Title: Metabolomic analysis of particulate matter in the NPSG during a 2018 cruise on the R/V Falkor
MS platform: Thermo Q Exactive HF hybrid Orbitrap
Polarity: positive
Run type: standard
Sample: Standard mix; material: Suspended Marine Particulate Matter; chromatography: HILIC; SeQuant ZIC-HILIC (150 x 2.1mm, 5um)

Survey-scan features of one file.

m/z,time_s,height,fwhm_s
207.068,489,1.5e5,13
237.148,489,7.9e4,55
83.018,489,6.2e4,62
411.109,489,6.0e4,9
272.970,489,5.7e4,23
283.906,489,5.5e4,12
202.931,489,5.1e4,13
188.092,489,4.8e4,12
204.964,490,1.7e5,21
220.093,490,1.3e5,14
117.068,490,1.1e5,13
76.103,490,6.2e4,10
285.971,491,8.3e4,24
100.040,491,5.7e4,17
172.181,491,4.8e4,15
83.086,492,4.1e4,6
242.946,493,1.4e5,29
318.155,493,4.3e4,8
114.956,494,5.6e4,6
184.133,494,4.8e4,9
154.072,495,1.9e5,13
124.004,495,4.6e4,24
283.973,496,6.1e4,29
138.027,496,5.5e4,22
284.295,496,5.2e4,16
316.175,496,5.0e4,16
71.050,496,4.6e4,16
288.934,496,4.3e4,8
108.081,496,4.3e4,8
227.279,496,3.8e4,8
95.049,497,9.6e4,11
225.079,497,9.4e4,16
313.143,497,6.4e4,61
222.149,497,4.4e4,7
216.005,497,3.9e4,5
155.070,498,1.6e5,71
103.051,498,5.1e4,5
111.039,498,4.9e4,17
140.107,498,3.9e4,6
151.123,498,7.0e4,74
253.180,498,5.2e4,21
225.148,498,5.2e4,32
277.199,498,5.1e4,8
311.185,498,5.0e4,10
264.181,498,4.7e4,5
153.102,498,4.1e4,8
191.107,499,4.9e4,5
173.117,499,4.5e4,16
210.112,499,4.3e4,5
313.044,500,4.5e4,5
390.212,500,4.2e4,8
175.112,500,4.1e4,6
151.098,500,3.9e4,15
285.133,501,4.3e4,10
113.096,502,6.5e4,30
297.049,502,3.7e4,6
198.089,503,1.3e5,13
95.049,503,9.3e4,5
257.102,503,5.7e4,34
148.097,503,4.4e4,7
332.170,503,4.3e4,8
157.097,504,1.1e5,15
199.006,504,5.3e4,9
122.547,504,4.3e4,6
126.077,504,4.0e4,9
406.243,504,3.8e4,13
185.154,505,4.5e4,15
207.138,505,4.4e4,6
360.202,506,4.3e4,16
121.958,506,4.0e4,11
168.044,507,1.5e5,69
140.021,507,7.2e4,86
416.177,507,6.3e4,10
87.056,507,5.5e4,51
177.058,508,1.1e5,22
259.129,508,1.1e5,15
352.980,508,5.2e4,20
237.112,508,4.2e4,8
200.042,508,7.4e4,68
108.081,508,5.2e4,13
396.970,509,7.1e4,40
242.223,509,6.3e4,26
192.123,509,5.7e4,6
124.038,510,1.9e5,98
160.012,510,8.3e4,89
271.008,510,7.2e4,80
269.010,511,2.2e5,94
165.051,511,1.3e5,81
142.002,511,1.1e5,71
314.001,511,1.0e5,70
234.185,511,7.8e4,10
182.094,511,5.7e4,7
96.045,511,4.7e4,13
143.154,511,4.4e4,22
147.080,511,4.0e4,9
164.092,511,4.0e4,5
226.021,512,1.3e5,35
172.133,512,8.8e4,37
201.039,512,8.7e4,42
216.005,512,6.9e4,11
182.024,512,6.1e4,35
224.037,512,5.8e4,26
436.254,512,5.6e4,18
227.018,513,1.2e5,92
314.997,513,1.1e5,42
123.007,513,4.7e4,10
157.979,513,4.7e4,10
97.040,513,4.5e4,11
241.019,514,1.6e5,85
287.149,514,5.3e4,9
188.092,514,4.9e4,29
173.117,514,4.8e4,11
239.985,514,4.4e4,8
133.099,515,1.5e5,12
176.092,515,1.3e5,22
272.134,515,8.1e4,12
84.045,515,5.5e4,11
255.107,515,5.5e4,8
163.098,515,5.0e4,8
73.065,515,4.9e4,24
216.123,516,6.1e4,46
180.044,517,1.1e5,78
318.112,517,7.8e4,106
261.144,517,7.6e4,6
137.060,517,6.5e4,45
352.233,517,5.9e4,11
270.011,517,5.8e4,29
207.017,517,5.5e4,13
106.065,517,5.3e4,17
114.055,517,5.3e4,20
172.181,517,4.7e4,13
120.081,517,1.6e5,14
142.054,517,1.6e5,90
358.124,517,1.5e5,14
147.044,517,1.3e5,16
286.104,517,1.2e5,16
167.067,517,7.5e4,62
231.983,517,6.2e4,32
338.217,517,5.1e4,9
103.055,517,5.1e4,10
185.026,517,4.9e4,19
297.049,517,4.2e4,14
119.049,518,2.1e5,18
116.002,518,8.5e4,95
164.107,518,6.9e4,56
294.191,518,6.5e4,16
199.133,518,6.5e4,12
112.040,518,5.5e4,43
257.102,518,5.3e4,20
115.123,518,5.2e4,14
227.277,518,5.2e4,4
140.107,518,4.6e4,4
123.117,519,1.6e5,48
354.051,519,6.0e4,29
149.082,519,5.4e4,47
334.222,519,5.2e4,30
284.295,519,5.2e4,10
228.069,519,4.2e4,5
240.022,520,2.1e5,42
126.041,520,2.0e5,108
190.121,520,7.1e4,14
226.107,520,4.9e4,13
224.128,520,4.8e4,14
95.050,521,1.9e5,24
143.118,521,6.8e4,15
245.077,521,5.7e4,6
139.988,521,5.7e4,15
85.077,521,4.2e4,8
138.055,522,1.7e5,6
105.070,522,1.5e5,72
148.043,522,1.3e5,12
252.119,522,1.2e5,20
147.092,522,7.0e4,21
148.097,522,6.9e4,13
210.112,522,6.5e4,17
196.097,522,6.0e4,19
274.274,522,5.6e4,35
251.128,522,5.3e4,11
147.113,522,5.3e4,25
96.045,522,5.3e4,7
198.149,522,4.7e4,4
191.106,522,4.6e4,11
149.132,522,4.3e4,12
242.987,523,8.4e4,29
256.987,523,7.3e4,18
165.064,523,6.5e4,56
277.199,523,5.2e4,10
234.185,523,4.6e4,9
143.107,523,4.1e4,8
191.128,524,6.8e4,15
96.081,524,5.8e4,14
153.127,524,4.4e4,10
256.081,525,1.3e5,13
242.020,525,1.1e5,31
185.154,525,5.3e4,6
157.170,526,7.6e4,165
261.144,526,6.3e4,14
253.180,526,4.9e4,13
216.972,526,4.5e4,15
139.972,526,4.5e4,9
296.605,527,1.3e5,12
175.981,527,5.1e4,12
258.985,527,4.9e4,12
207.138,527,4.7e4,4
350.181,527,4.4e4,9
103.039,528,6.1e4,27
279.159,528,5.9e4,49
217.007,529,7.7e4,41
90.526,529,5.6e4,8
138.027,529,5.3e4,12
311.185,529,4.6e4,11
202.992,530,7.1e4,27
248.102,530,6.0e4,8
127.050,530,5.7e4,23
260.113,531,6.7e4,10
187.144,531,3.7e4,5
214.975,532,1.0e5,26
136.047,533,1.6e5,13
95.049,533,1.1e5,5
100.981,533,6.5e4,13
256.263,533,5.6e4,10
220.957,533,4.9e4,9
277.199,533,4.4e4,8
346.222,533,4.4e4,7
84.056,533,4.3e4,11
117.102,533,4.0e4,14
147.100,534,2.3e5,23
63.027,534,1.4e5,11
157.970,534,8.1e4,30
244.118,534,5.4e4,14
139.087,534,5.3e4,10
147.047,534,5.2e4,11
161.033,534,4.9e4,25
96.081,534,4.5e4,11
60.045,535,6.9e4,125
114.055,535,5.0e4,5
210.113,535,4.4e4,20
185.034,536,7.2e4,59
122.547,536,5.7e4,8
152.057,536,7.1e4,42
157.939,536,6.9e4,49
182.059,536,6.3e4,8
140.107,536,3.5e4,9
147.114,537,2.4e5,12
100.040,537,8.9e4,29
183.037,537,8.6e4,30
83.536,537,7.2e4,65
430.064,537,5.1e4,28
232.941,537,4.8e4,17
259.987,538,1.4e5,26
185.031,538,1.3e5,60
836.148,538,1.2e5,37
95.049,538,8.9e4,10
292.888,538,6.5e4,31
202.180,538,5.6e4,27
234.974,538,5.6e4,33
273.133,538,5.2e4,13
341.196,538,4.7e4,9
161.092,539,2.2e5,15
60.081,539,8.9e4,14
167.070,539,8.4e4,12
85.065,539,6.4e4,12
122.071,539,5.6e4,16
256.263,539,5.0e4,17
191.074,540,1.8e5,14
296.882,540,9.2e4,21
294.885,540,8.5e4,54
223.063,540,5.9e4,17
146.575,540,5.7e4,7
159.936,540,5.6e4,47
139.988,540,5.2e4,34
73.532,541,1.7e5,142
146.024,541,1.2e5,9
145.662,541,6.3e4,14
364.233,541,5.0e4,6
178.134,541,4.6e4,9
150.027,541,4.6e4,24
279.950,541,4.5e4,13
132.984,542,5.2e4,41
163.133,542,4.2e4,7
383.852,543,9.0e4,45
88.051,543,5.1e4,8
248.102,543,4.4e4,5
858.118,543,3.9e4,6
259.129,544,2.4e5,12
429.563,544,9.5e4,40
142.123,545,4.1e4,7
218.114,547,3.6e4,7
95.049,547,6.9e4,9
148.097,547,6.7e4,19
238.924,547,5.2e4,10
165.058,551,2.2e5,12
157.987,551,3.9e4,7
138.055,552,7.2e4,5
167.154,552,6.3e4,33
716.024,552,5.6e4,31
95.546,552,5.4e4,14
269.138,552,5.4e4,12
274.274,552,5.4e4,19
178.123,552,5.3e4,45
268.911,553,5.0e4,36
163.012,553,4.3e4,16
151.042,554,1.6e5,13
91.543,554,8.0e4,33
100.981,554,4.9e4,10
229.107,554,4.5e4,8
99.532,554,4.5e4,11
175.108,554,3.4e4,6
95.049,555,6.4e4,14
153.074,555,4.7e4,13
241.107,555,4.7e4,4
423.562,556,8.6e4,52
128.983,556,7.0e4,30
720.019,556,6.0e4,21
254.901,556,5.1e4,38
195.076,557,1.5e5,14
293.922,557,1.2e5,43
255.107,558,1.8e5,11
264.916,558,6.0e4,34
181.986,559,1.5e5,29
184.967,559,7.3e4,27
263.932,559,6.5e4,41
85.029,559,6.1e4,28
122.547,559,4.3e4,8
183.983,559,1.6e5,31
115.123,559,7.8e4,20
186.971,559,6.0e4,26
97.029,559,5.7e4,8
258.127,561,1.4e5,11
605.063,561,1.1e5,15
103.051,561,9.5e4,35
185.981,561,7.2e4,28
301.906,561,6.2e4,34
609.057,561,5.4e4,13
339.048,562,7.9e4,19
283.050,563,2.4e5,19
72.081,563,2.1e5,17
395.047,563,2.1e5,19
174.988,563,1.8e5,36
181.037,563,1.7e5,20
170.010,563,1.1e5,34
171.994,563,1.1e5,34
289.041,563,8.7e4,18
234.185,563,8.2e4,11
232.044,563,8.1e4,20
397.044,563,6.2e4,19
95.049,563,6.2e4,14
130.980,563,5.5e4,26
71.038,563,5.0e4,12
343.005,563,4.0e4,15
501.054,564,2.6e5,17
136.062,564,2.6e5,22
103.087,564,2.1e5,5
218.139,564,2.0e5,4
116.118,564,1.9e5,11
117.955,564,1.7e5,40
389.056,564,1.7e5,18
70.066,564,1.6e5,9
450.047,564,1.5e5,17
126.103,564,1.5e5,4
660.063,564,1.4e5,14
344.041,564,1.2e5,19
200.962,564,1.2e5,51
495.063,564,1.0e5,15
824.148,564,9.4e4,78
119.090,564,8.9e4,16
112.087,564,8.5e4,32
662.061,564,8.3e4,17
606.061,564,7.6e4,8
445.054,564,7.5e4,16
718.021,564,7.1e4,33
267.926,564,6.9e4,42
84.056,564,6.5e4,40
603.066,564,6.0e4,5
183.160,564,5.7e4,41
230.047,564,5.5e4,19
452.045,564,5.4e4,12
874.073,564,5.4e4,7
212.074,564,5.4e4,5
169.133,564,5.2e4,12
128.118,564,5.1e4,11
210.112,564,5.1e4,8
60.045,564,5.1e4,12
209.154,564,4.2e4,5
442.059,565,2.6e5,16
168.961,565,2.5e5,44
551.061,565,2.2e5,15
287.044,565,2.1e5,20
209.987,565,2.1e5,41
200.007,565,2.0e5,43
207.983,565,1.6e5,31
550.063,565,1.5e5,13
168.954,565,1.4e5,35
503.051,565,1.3e5,15
211.984,565,1.3e5,43
658.066,565,1.1e5,20
607.059,565,1.1e5,16
198.965,565,1.0e5,58
265.929,565,1.0e5,44
172.007,565,9.6e4,27
